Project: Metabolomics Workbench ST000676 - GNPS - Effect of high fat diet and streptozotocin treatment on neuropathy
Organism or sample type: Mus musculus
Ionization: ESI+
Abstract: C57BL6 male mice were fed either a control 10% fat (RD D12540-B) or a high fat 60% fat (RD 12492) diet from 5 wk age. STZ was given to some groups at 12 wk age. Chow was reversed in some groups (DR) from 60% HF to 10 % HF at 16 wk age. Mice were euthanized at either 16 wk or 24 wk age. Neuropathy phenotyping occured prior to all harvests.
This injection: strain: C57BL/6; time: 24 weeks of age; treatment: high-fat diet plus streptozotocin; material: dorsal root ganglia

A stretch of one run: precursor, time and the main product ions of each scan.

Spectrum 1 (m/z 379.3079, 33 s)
379.3052,100 362.1256,46 88.1138,37
362.2427,18 304.2003,15 344.2346,15
292.2018,13 305.1968,12 116.0519,7
209.1263,6 250.0856,6 164.0207,6
361.2520,6 278.1929,6 295.2032,5
294.2041,5 330.2141,4 319.1158,4
57.0789,4 136.9424,4 232.0735,4
260.1851,3

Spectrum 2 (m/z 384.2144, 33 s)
384.2165,100 59.0633,20 367.2773,6
367.2626,2 366.3151,2 302.1489,2
253.0989,1 241.1077,1 175.1340,1
367.3558,1 366.1800,1 135.1160,1

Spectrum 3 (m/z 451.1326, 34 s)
451.1332,100 376.2602,7 368.8688,5
74.1003,4 416.2556,2 377.2634,2
88.1143,2 434.2612,2 364.2587,2
376.2398,1 112.8973,1 331.1398,1
292.2090,1 433.1634,1 378.2578,1
378.2729,1 391.0924,1 353.0625,1
353.1872,1 346.2612,1 136.9349,1
434.1798,1

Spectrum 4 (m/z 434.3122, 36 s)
434.3119,100 59.0634,16 417.2156,14
119.0857,3 376.2599,3 120.0890,2
135.0794,1 136.0839,1 283.1453,1
121.0937,1 137.0848,1 282.1432,1

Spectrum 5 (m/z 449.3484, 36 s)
449.3477,100 74.0984,11 376.2584,10
297.1356,1 298.1404,1 432.2204,1
351.0969,1 414.2022,1 393.0832,1

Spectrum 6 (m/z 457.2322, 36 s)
457.2263,100 71.0626,54 440.2549,16
440.2017,12 375.0821,7 300.2761,7
132.1373,7 327.1159,6 440.2253,5
137.0345,5 119.0824,5 59.0624,4
375.1521,3 359.3380,3 359.3558,2

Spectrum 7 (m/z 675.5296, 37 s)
675.5250,100 487.8998,51 300.2767,32
599.5503,25 376.2582,20 460.4118,14
486.4209,6 488.4018,3 398.2526,2
140.1467,2 673.3661,2 263.7317,2
437.2076,1 487.4109,1 600.5602,1
453.1717,1 377.2656,1 425.1426,1
300.7774,1 321.2652,1 399.2594,1
347.2936,1

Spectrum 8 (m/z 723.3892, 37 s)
398.2415,100 409.1599,15 453.1669,8
348.1499,6 425.1312,4 348.3360,3
292.1916,3 347.2792,2 364.1016,2
337.1109,2 453.1443,2 348.2702,1
415.2272,1 348.3129,1 309.2125,1

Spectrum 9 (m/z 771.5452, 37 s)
377.2620,100 378.2649,97 771.5451,88
394.2873,68 395.2918,62 376.2579,53
379.2642,43 754.5210,28 393.2865,26
396.2914,25 378.1886,3 396.2100,2
398.2308,2 753.5178,2 396.1962,2
453.1596,1 396.3287,1 394.0394,1
396.2377,1 302.1830,1

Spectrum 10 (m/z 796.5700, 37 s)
421.3150,100 376.2594,31 796.5633,23
410.1600,7 409.1658,5 454.1707,2
398.2428,2 734.8387,2 414.2124,2
420.8883,1 419.9969,1 399.2372,1

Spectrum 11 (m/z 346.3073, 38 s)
346.3103,100 329.1649,69 329.0084,24
252.9954,13 98.9847,13 174.9917,10
254.2478,6 119.0844,6 250.9989,6
246.0917,5 176.9894,4 149.0620,3
329.2263,3 311.2147,3 212.2336,3
328.1557,2 133.0632,2 264.1801,2
328.2529,2 311.2558,2 91.0557,2
183.1723,2

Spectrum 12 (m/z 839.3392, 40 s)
464.3680,100 453.1684,99 463.3646,87
425.1362,28 839.3400,21 88.1133,3

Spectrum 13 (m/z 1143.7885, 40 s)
768.5387,100 393.2870,92 376.2600,50
1143.7871,35 751.5101,28

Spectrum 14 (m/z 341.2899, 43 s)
268.2058,100 184.1097,27 301.1377,15
212.1472,13 238.1566,11 284.2342,9
238.1694,8 152.0615,8 324.2583,8
59.0641,8 185.1286,7 324.1757,7
191.1058,6 265.0522,6 138.1288,5
149.0605,5 323.3440,4 198.1331,4
291.1867,4 182.0891,4 209.0767,4
165.0709,4

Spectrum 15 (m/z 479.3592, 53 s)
479.3584,100 88.1124,10 381.1111,3
477.8542,2 300.2770,2 359.1836,1
392.2516,1 470.7490,1 419.2610,1
419.1699,1 462.2107,1 102.1293,1
381.2426,1 341.1995,1 307.2817,1
103.1345,1 477.8434,1 419.1250,1

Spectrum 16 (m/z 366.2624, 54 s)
88.1138,100 366.2657,32 279.0946,4
279.1049,2 349.2888,1 88.0770,1
119.0831,1 88.0886,1 331.2602,1

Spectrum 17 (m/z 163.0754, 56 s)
105.0340,100 163.0734,92 107.0498,50
77.0394,36 135.0771,8 51.0268,4
60.0499,3 103.0963,1 102.9688,1
80.9504,1

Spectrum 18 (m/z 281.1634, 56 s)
151.0287,100 150.0267,80 149.0231,61
207.0927,20 206.0900,10 263.2372,6
123.1182,6 122.0330,6 121.0278,5
205.0836,5 109.0996,4 149.1331,4
264.1631,3 207.1417,3 123.0344,3
253.1750,3 225.1482,2 59.0603,2
203.0555,2 264.2417,2 135.1111,2
81.0712,2

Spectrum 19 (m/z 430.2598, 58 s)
430.2559,100 88.1139,78 413.2347,37
372.3431,7 395.2791,6 147.0871,6
115.0725,5 269.2656,5 268.2568,5
333.3179,5 301.1404,4 118.0819,4
413.3550,4 384.3484,4 367.3136,4
333.2909,3 151.0965,3 115.0817,3
370.2207,2 321.2509,2 299.1597,2
71.0499,2

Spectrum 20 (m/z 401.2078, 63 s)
401.2071,100 88.1130,92 59.0626,57
89.1171,42 341.1005,24 265.2665,11
341.0828,10 365.2871,8 343.2898,8
319.1226,7 383.3123,5 163.1476,3
300.7762,2 191.1747,2

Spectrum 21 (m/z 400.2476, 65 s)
88.1137,100 400.2502,97 264.2690,7
299.1655,6 318.1152,5 300.1661,5
382.3134,5 340.2776,4 382.2915,4
365.3007,4 199.0649,4 216.9404,3
199.0817,3 88.0786,3 85.0312,3
318.1331,2 352.2934,2 233.1203,2
133.0651,2 312.3215,2 365.2510,1
143.0141,1

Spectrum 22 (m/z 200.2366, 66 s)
98.9764,100 200.2384,56 140.0018,20
159.0333,12 158.9998,7 54.9889,5
71.9538,4 57.0729,3 102.0897,1
177.0415,1 128.0657,1

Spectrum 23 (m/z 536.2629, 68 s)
519.2440,100 536.2661,44 105.0687,17
399.1837,13 133.0653,11 519.3402,10
519.2746,5 399.1609,4 341.0201,4
304.1997,4 415.0352,2

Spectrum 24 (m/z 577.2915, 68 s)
577.2911,100 560.3857,29 59.0604,7
542.2725,7 278.2285,6 221.1370,5
560.2991,5 559.3982,3 542.9202,3
133.0920,3 490.3401,3 448.2673,3
447.2527,3 525.9000,2 301.1328,2
278.2104,2 177.1162,1 121.0643,1
388.2988,1 58.0708,1

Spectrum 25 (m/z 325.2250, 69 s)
59.0639,100 149.0603,82 161.0952,68
203.1036,42 121.0269,33 147.0796,25
88.1141,24 212.2418,21 133.0656,20
150.0329,19 121.1039,18 140.1457,17
176.1473,16 307.2730,16 265.1479,15
280.1583,14 278.1303,13 149.0207,12
224.1190,12 181.1682,11 267.0952,10
262.9844,10

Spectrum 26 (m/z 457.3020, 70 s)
457.3035,100 59.0638,15 399.2500,5
88.1160,3 399.2665,2 299.1606,2
216.9456,2 198.9990,2 88.1108,2
440.2609,2 423.2400,2 102.1332,2
285.1319,1 440.3128,1 396.9403,1

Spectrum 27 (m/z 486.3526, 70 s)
486.3593,100 88.1135,31 427.2439,4
433.0498,4 427.2041,4 469.1888,3
427.2265,2 393.2441,2 111.0977,1
227.1146,1 399.2467,1 384.0743,1

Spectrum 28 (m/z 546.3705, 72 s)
184.0733,100 185.0762,42 186.0772,25
529.3726,21 207.9962,21 537.8540,19
339.2858,16 459.2412,9 528.3340,8
361.2792,8 459.2621,8 537.8813,7
343.1863,6 487.2430,5 474.7829,5
221.1387,5 125.0048,5 274.2751,5
291.2263,5 89.0625,4 485.2312,4
165.0893,3

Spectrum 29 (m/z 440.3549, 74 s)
440.3515,100 423.3381,19 405.3247,11
423.2762,9 423.2420,8 180.9742,7
423.3207,5 59.0635,4 300.7917,4
229.2156,4 71.0870,4 265.0399,3
337.1765,3 177.1078,3 221.1418,2
423.4104,2 102.1276,2 89.0623,2
83.0893,2 133.0836,2 60.0831,2
123.0789,1

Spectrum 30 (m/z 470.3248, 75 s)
470.3241,100 411.2507,88 247.1408,7
453.2357,4 113.0630,4 453.2138,4
453.2759,3 369.3618,3 435.3375,3
88.1147,3 412.4044,2 133.1040,2
327.2295,2 157.1021,2 435.3134,2
435.3605,2 230.2539,1 95.0849,1
85.0350,1

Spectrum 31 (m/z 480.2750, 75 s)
339.2532,100 480.2769,60 308.2935,27
471.8141,8 237.2198,4 408.7577,4
291.2292,4 337.2765,3 339.3015,3
280.2641,2 133.0881,2 175.0949,2
463.3219,2 318.2969,2 177.1138,2
149.1411,2 326.3065,1 89.0616,1
83.0829,1 335.2536,1 71.0871,1
471.8377,1

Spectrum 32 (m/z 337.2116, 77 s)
59.0633,100 337.2151,81 296.2349,12
279.0899,8 149.1354,3 281.1315,2
266.1850,2 135.0798,2 201.0492,2
319.2753,2 147.0767,2 121.0689,2
266.2025,2 149.0974,1 201.0721,1
189.1233,1 227.1794,1 216.9518,1

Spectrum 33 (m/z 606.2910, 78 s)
606.2970,100 547.2379,21 526.4265,12
547.2074,8 509.4045,2 104.1121,2
284.2376,2 229.1238,2 507.1493,1
496.2112,1 86.0984,1 320.2028,1

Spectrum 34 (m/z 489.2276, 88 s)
489.2261,100 105.0711,27 392.3539,14
249.1083,9 369.1757,7 392.3292,5
119.0472,5 59.0638,5 229.0866,4
391.3389,4 387.0747,4 429.2255,4
409.3647,3 431.3276,3 263.0842,2
383.1429,2 383.1650,2 249.1225,2
195.1266,2 301.1390,2 301.1586,2
293.0863,2

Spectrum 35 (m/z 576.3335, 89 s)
576.3339,100 496.4245,39 479.3934,24
88.1136,19 518.3326,18 455.1909,17
298.3091,13 279.1589,10 479.1949,8
516.2354,8 459.2386,7 280.1604,6
149.0228,5 205.0804,5 518.3161,4
150.0260,4 281.1674,4 298.2785,4
413.3018,3 413.2788,3 533.2285,3
435.2432,3

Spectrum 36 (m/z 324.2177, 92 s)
324.2138,100 279.1594,39 149.0214,38
307.2579,22 205.0862,19 307.1957,7
223.1075,5 289.1602,5 282.1812,4
181.0583,4 113.0592,3 101.0636,3
95.0818,3 279.2665,2 279.0943,2
139.0587,2 240.2055,2 159.1134,2
306.2184,2 296.2897,2 109.1038,2
211.1599,1

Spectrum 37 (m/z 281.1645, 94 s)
151.0284,100 150.0263,78 149.0222,51
281.1672,23 207.0903,16 206.0889,7
122.0301,5 198.0852,3 121.0329,3
123.0307,3 239.1479,3 263.2413,3
205.0889,2 123.0410,2 197.1026,2
198.1276,1 57.0755,1 98.9723,1
84.0810,1 123.1188,1 67.0586,1

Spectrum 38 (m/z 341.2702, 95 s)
163.1107,100 219.1360,77 184.1128,69
212.1415,41 135.0792,41 268.2071,40
107.0484,20 149.0603,17 191.1065,15
265.0713,14 324.2674,13 291.2321,12
323.2964,12 254.2469,12 59.0629,11
163.0757,11 198.1297,9 152.0612,9
229.0409,9 201.1339,9 323.1945,8
268.1859,6

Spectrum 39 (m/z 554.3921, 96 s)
496.3387,100 554.3940,18 184.0728,11
478.3272,5 104.1070,2 413.2983,2

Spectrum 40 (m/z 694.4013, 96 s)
694.4000,100 579.5345,62 497.2855,10
147.0492,7 191.0703,4 459.2476,3
184.0707,3 677.5197,3 677.4922,2
221.0845,2 279.1183,2 692.2131,1
235.0969,1 634.3071,1 253.2508,1
407.2673,1 145.0699,1 519.2975,1
161.0974,1 89.0623,1

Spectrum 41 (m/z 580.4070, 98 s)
522.3541,100 184.0729,34 580.4055,24
301.1413,18 302.1444,17 504.3440,4
520.2255,1

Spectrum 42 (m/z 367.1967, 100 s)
367.1939,100 88.1129,11 89.1156,4
322.3130,2 219.0658,2 349.3004,2
191.0360,1 365.1625,1 231.0719,1
119.0164,1 145.0303,1 59.0625,1
301.1451,1 139.0106,1 149.0195,1
123.1195,1

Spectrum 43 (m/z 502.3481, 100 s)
502.3477,100 459.2465,49 443.2734,38
339.2893,31 164.0072,8 361.2693,8
485.3487,7 120.9664,6 399.2443,5
405.3597,4 104.1087,4 422.3758,4
161.0197,3 359.2056,3 444.3705,3
291.2298,2 133.0881,2 359.2249,2
500.6875,2 81.0720,2 131.0093,1
89.0620,1

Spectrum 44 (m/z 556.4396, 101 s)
556.4355,100 498.3492,19 371.2267,14
539.4120,12 415.2752,10 133.0870,5
497.3507,4 480.3320,4 89.0614,3
498.2947,3 526.3066,3 301.2680,2
177.1085,2 257.2567,1 184.0739,1
185.0779,1 221.1352,1 479.3344,1
498.3876,1 371.0988,1 498.2629,1
301.1434,1

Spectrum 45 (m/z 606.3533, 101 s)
606.3480,100 409.2232,13 147.0468,9
191.0745,5 311.2949,3 282.2690,3
548.3538,2 221.0844,2 604.4008,2
145.0657,2 189.0941,2 353.1780,2
328.3212,1 571.2939,1 265.1121,1
367.1895,1 279.1302,1 235.1000,1
184.0740,1 103.0214,1 309.1548,1
409.1919,1

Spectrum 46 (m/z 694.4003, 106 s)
579.5328,100 544.3398,4 497.2824,4
184.0752,3 550.3495,2 147.0485,2
692.3085,1 677.4525,1 659.3898,1
407.2592,1 577.6833,1 455.2411,1
191.0732,1 282.2743,1 145.0680,1
253.2443,1 497.2624,1

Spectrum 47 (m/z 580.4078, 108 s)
522.3558,100 580.4089,16 184.0732,10
301.1407,7 302.1437,6 504.3434,6
104.1065,2

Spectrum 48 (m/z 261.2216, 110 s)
135.0808,100 163.1101,62 107.0498,54
261.2203,53 191.1428,20 98.9746,11
177.1282,11 149.0583,8 205.1579,8
149.0965,8 160.0387,5 177.0872,4
158.9919,3 93.0738,3 99.9812,2
121.0345,2 121.0632,2 159.0772,2
244.1231,2 77.0413,2 201.1258,2
200.1202,2

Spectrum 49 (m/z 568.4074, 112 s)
510.3557,100 184.0728,24 568.4060,16
492.3467,3 508.7278,1

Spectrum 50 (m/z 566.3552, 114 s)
566.3553,100 367.2845,29 508.3040,21
59.0620,4 508.3459,3 184.0890,3
549.4479,2 533.2168,2 413.7250,1
179.9335,1 59.0705,1 279.1681,1
336.1866,1 142.0228,1 549.3254,1

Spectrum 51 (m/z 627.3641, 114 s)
627.3684,100 349.2105,96 510.3486,53
543.3264,51 325.2141,44 367.3228,10
184.0769,8 591.3568,6 510.3782,6
301.1579,6 510.4079,4 610.3537,4
301.1417,4 220.0384,3 573.3275,3
542.3150,3 542.3511,3 283.2918,3
301.1240,2 609.3847,2 573.3494,2
545.3613,2

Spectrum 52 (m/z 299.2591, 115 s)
187.0002,100 130.9404,66 243.0686,37
264.2694,32 187.0204,16 282.2539,16
96.9567,15 257.1693,15 152.0276,14
281.2693,13 215.1416,12 241.1517,11
197.0594,9 282.1379,8 282.2779,8
57.0753,8 133.1057,7 222.2286,7
156.0681,6 108.0845,5 240.0934,5
164.1498,4

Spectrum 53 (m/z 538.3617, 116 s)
480.3452,100 538.3563,79 184.0726,25
480.3072,23 397.2876,16 478.1876,11
258.1123,11 506.3621,8 480.3889,7
507.2208,7 435.2444,6 339.3027,6
240.0983,5 177.0635,4 59.0625,2
104.1038,1 225.0337,1

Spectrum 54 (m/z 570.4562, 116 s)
570.4528,100 512.3628,78 371.2275,20
511.2797,18 511.3572,13 184.0733,6
553.4298,5 133.0856,5 494.3471,5
185.0758,3 177.1125,3 540.3221,2
89.0616,2 104.1066,2 493.3808,2
186.0793,2 327.2011,2 365.2997,1
568.6170,1 221.1383,1 510.3500,1
146.9755,1

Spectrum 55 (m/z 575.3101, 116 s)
575.3124,100 279.1593,20 280.1627,19
149.0243,12 59.0638,8 205.0885,7
206.0889,6 297.2430,5 150.0280,3
493.3424,2 434.7579,2 532.3415,2
573.5892,1 517.2352,1 517.2824,1
515.2950,1 515.3847,1 474.2606,1
296.1884,1 435.2369,1 558.3201,1
517.3781,1

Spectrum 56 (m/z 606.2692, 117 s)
546.2507,100 548.3708,75 606.2738,34
518.2604,31 457.1966,26 503.2090,10
184.0721,8 532.3400,7 321.2088,7
500.2446,5 444.2327,5 161.9595,4
510.3582,4 325.2192,3 326.2192,3
548.3114,3 339.2859,3 104.1105,3
480.3417,2 473.2745,2 440.2251,2
530.3653,2

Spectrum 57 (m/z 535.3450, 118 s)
535.3439,100 476.2750,23 518.2598,13
475.2615,9 330.2931,3 119.0884,3
104.1058,2 394.3053,2 394.3333,2
327.2918,1 329.2993,1 120.0889,1
119.0827,1 105.1122,1 328.2718,1
148.9870,1 146.9833,1 59.0629,1
518.2851,1 301.1521,1

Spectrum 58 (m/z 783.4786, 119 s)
783.4819,100 510.3535,86 510.3743,33
529.3294,32 511.3512,28 511.3701,25
184.0735,15 473.2916,15 529.8251,14
492.3371,7 104.1047,6 548.3264,4
533.3491,4 104.1135,3

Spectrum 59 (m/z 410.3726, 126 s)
410.3740,100 59.0635,22 369.2107,3
132.1393,3 393.3362,1 393.2671,1
375.2475,1 336.2622,1 392.3579,1
352.3128,1 393.3073,1 88.1149,1
279.1548,1 375.3274,1 352.3428,1

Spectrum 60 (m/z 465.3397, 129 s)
293.3031,100 447.3057,73 311.3139,65
292.2997,16 391.2802,15 310.3104,10
463.8364,3 173.0213,3 155.0110,3
